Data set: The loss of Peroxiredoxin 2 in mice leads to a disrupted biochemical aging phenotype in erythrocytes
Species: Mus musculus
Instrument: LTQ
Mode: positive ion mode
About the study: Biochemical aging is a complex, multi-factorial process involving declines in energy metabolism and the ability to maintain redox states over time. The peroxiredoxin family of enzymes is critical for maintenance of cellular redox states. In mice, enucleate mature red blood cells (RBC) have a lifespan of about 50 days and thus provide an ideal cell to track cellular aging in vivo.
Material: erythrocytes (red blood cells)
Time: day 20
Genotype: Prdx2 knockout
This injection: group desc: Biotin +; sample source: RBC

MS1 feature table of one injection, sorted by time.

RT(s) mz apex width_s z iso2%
372 310.1 1.6e4 11 - -
372 373.0 1.5e4 2 - -
372 732.3 1.5e4 4 - -
372 522.4 1.4e4 8 - -
372 158.2 1.3e4 2 - -
372 880.7 1.3e4 5 - -
372 842.7 1.3e4 3 - -
372 689.3 5.9e4 3 1 -
372 825.2 5.2e4 5 - -
372 339.4 4.9e4 2 - -
372 660.4 4.3e4 2 - -
372 800.3 4.1e4 6 - -
372 323.4 4.0e4 7 - -
372 796.6 3.4e4 3 - -
372 384.3 3.4e4 15 - -
372 236.1 3.3e4 9 - -
372 383.4 3.1e4 13 - -
372 507.3 3.1e4 7 - -
372 294.2 2.9e4 7 - -
372 470.2 2.9e4 2 - -
372 878.4 2.6e4 11 - -
372 376.2 2.6e4 10 - -
372 729.9 2.6e4 4 - -
372 561.2 2.6e4 4 - -
372 364.4 2.6e4 3 - -
372 287.1 2.5e4 7 - -
372 815.9 2.5e4 5 - -
372 286.1 2.4e4 22 - -
372 540.2 2.4e4 5 - -
372 849.6 2.3e4 6 - -
372 901.8 2.3e4 6 - -
372 534.4 2.3e4 4 - -
372 446.4 2.2e4 7 - -
372 363.2 2.1e4 10 - -
372 162.1 1.9e4 8 - -
372 357.2 1.8e4 14 - -
372 530.4 1.7e4 8 - -
372 475.3 1.7e4 8 - -
372 460.2 1.6e4 5 - -
372 464.3 1.6e4 13 - -
372 944.2 1.3e4 3 - -
372 907.5 1.1e4 7 - -
373 855.9 4.3e4 2 - -
373 510.2 2.9e4 5 - -
373 700.4 2.9e4 2 - -
373 257.1 2.5e4 20 - -
373 740.1 2.5e4 5 1 -
373 251.1 2.4e4 27 - -
373 523.3 2.2e4 6 - -
373 799.5 2.1e4 5 - -
373 524.2 2.1e4 6 - -
373 321.9 2.0e4 4 - -
373 318.9 1.9e4 3 - -
373 911.7 1.2e4 6 - -
373 792.7 8.5e3 4 - -
373 827.7 5.2e4 4 - -
373 832.5 5.2e4 4 - -
373 505.4 4.6e4 3 - -
373 328.1 4.4e4 2 - -
373 308.1 4.1e4 8 - -
373 255.2 4.0e4 14 - -
373 930.0 3.3e4 2 - -
373 778.2 3.3e4 2 - -
373 429.4 3.0e4 3 - -
373 283.1 2.5e4 26 - -
373 343.9 2.3e4 4 - -
373 545.2 2.2e4 4 - -
373 887.3 1.9e4 12 1 -
373 873.9 1.8e4 3 - -
373 889.4 1.8e4 5 - -
373 493.0 1.7e4 4 - -
373 242.1 1.7e4 8 - -
373 948.4 1.5e4 2 - -
373 939.8 1.4e4 3 - -
373 466.3 1.3e4 4 - -
373 488.3 1.3e4 7 - -
373 631.2 1.1e4 5 - -
373 890.1 5.7e4 5 1 -
373 484.2 4.7e4 5 - -
373 904.5 3.0e4 5 - -
373 498.2 3.0e4 4 - -
373 838.5 2.7e4 6 - -
373 644.2 2.6e4 10 - -
373 784.0 2.4e4 5 - -
373 556.3 2.2e4 2 - -
373 458.2 2.0e4 10 - -
373 343.1 1.9e4 10 - -
373 721.3 1.8e4 4 - -
373 630.0 1.6e4 3 - -
373 538.2 1.5e4 2 - -
373 897.0 1.2e4 4 - -
373 841.8 1.0e4 2 - -
374 825.9 5.7e4 1 - -
374 836.3 4.5e4 4 - -
374 399.3 3.3e4 5 - -
374 273.1 2.9e4 5 - -
374 415.1 2.4e4 6 - -
374 301.1 2.4e4 7 - -
374 547.0 2.3e4 5 - -
374 259.2 2.2e4 5 - -
374 269.2 2.1e4 24 - -
374 532.1 2.0e4 5 - -
374 508.3 1.7e4 6 - -
374 646.2 1.6e4 4 - -
374 228.2 1.6e4 11 - -
374 601.6 1.4e4 4 - -
374 462.2 1.3e4 6 - -
374 371.3 1.3e4 2 - -
374 992.4 1.2e4 2 - -
374 445.2 5.9e4 3 - -
374 304.7 5.4e4 10 - -
374 826.9 5.1e4 4 - -
374 804.5 4.9e4 2 - -
374 807.5 4.8e4 5 - -
374 836.0 4.8e4 8 - -
374 438.2 3.5e4 4 - -
374 334.5 3.2e4 6 - -
374 317.6 2.7e4 1 - -
374 823.9 2.7e4 3 - -
374 345.2 2.7e4 1 - -
374 542.3 2.6e4 12 - -
374 500.1 2.3e4 5 - -
374 784.4 2.2e4 8 - -
374 738.2 2.2e4 3 - -
374 869.3 2.2e4 4 - -
374 457.3 2.0e4 7 - -
374 600.4 2.0e4 5 - -
374 916.3 2.0e4 2 - -
374 244.2 1.7e4 12 - -
374 282.2 1.6e4 22 - -
374 553.2 1.6e4 3 - -
374 532.8 1.5e4 8 - -
374 714.3 1.3e4 5 - -
375 503.3 4.2e4 11 - -
375 862.2 3.9e4 2 - -
375 212.1 3.9e4 20 - -
375 531.2 3.4e4 3 - -
375 318.7 3.4e4 6 - -
375 375.3 2.9e4 4 - -
375 840.5 2.8e4 5 - -
375 504.3 2.6e4 5 - -
375 547.7 2.5e4 5 - -
375 316.3 2.4e4 6 - -
375 759.3 2.4e4 6 - -
375 521.1 2.3e4 6 - -
375 482.1 2.2e4 5 - -
375 875.3 2.2e4 4 - -
375 536.3 2.2e4 6 - -
375 544.3 2.1e4 4 - -
375 378.3 1.9e4 6 - -
375 905.4 1.9e4 4 - -
375 452.2 1.6e4 4 - -
375 480.5 1.4e4 3 - -
375 817.6 1.3e4 7 - -
375 179.1 5.7e4 22 - -
375 810.4 4.6e4 2 - -
375 479.1 3.9e4 3 - -
375 322.6 3.8e4 11 - -
375 863.4 3.6e4 3 - -
375 850.4 3.3e4 7 - -
375 256.2 3.3e4 21 - -
375 739.5 2.5e4 3 1 -
375 533.3 2.5e4 6 - -
375 720.5 2.5e4 4 - -
375 534.1 2.4e4 8 - -
375 502.3 1.7e4 11 - -
375 509.1 1.6e4 3 - -
375 722.8 1.5e4 6 - -
375 640.1 1.4e4 4 - -
375 678.3 1.2e4 3 - -
375 824.5 5.4e4 4 - -
375 432.4 3.9e4 6 - -
375 876.4 3.7e4 10 - -
375 268.2 3.6e4 8 - -
375 463.9 2.9e4 4 - -
375 240.1 2.7e4 18 - -
375 848.0 2.3e4 4 - -
375 684.0 1.9e4 4 - -
375 721.9 1.8e4 5 - -
375 404.3 1.7e4 8 - -
375 917.2 1.6e4 7 1 -
375 775.6 1.5e4 3 - -
375 912.2 1.4e4 4 - -
375 681.9 1.3e4 3 - -
375 685.5 1.3e4 3 - -
375 486.1 1.2e4 3 - -
376 744.4 6.0e4 4 - -
376 100.2 5.0e4 35 - -
376 338.1 3.6e4 4 - -
376 780.3 3.5e4 6 1 -
376 612.2 3.0e4 4 1 -
376 686.1 2.0e4 6 - -
376 311.4 1.9e4 4 - -
376 264.1 1.7e4 9 - -
376 586.3 1.2e4 4 - -
376 517.5 1.1e4 3 - -
376 700.5 9.1e3 3 - -
376 827.3 4.8e4 2 - -
376 519.1 4.3e4 4 - -
376 362.1 4.0e4 11 - -
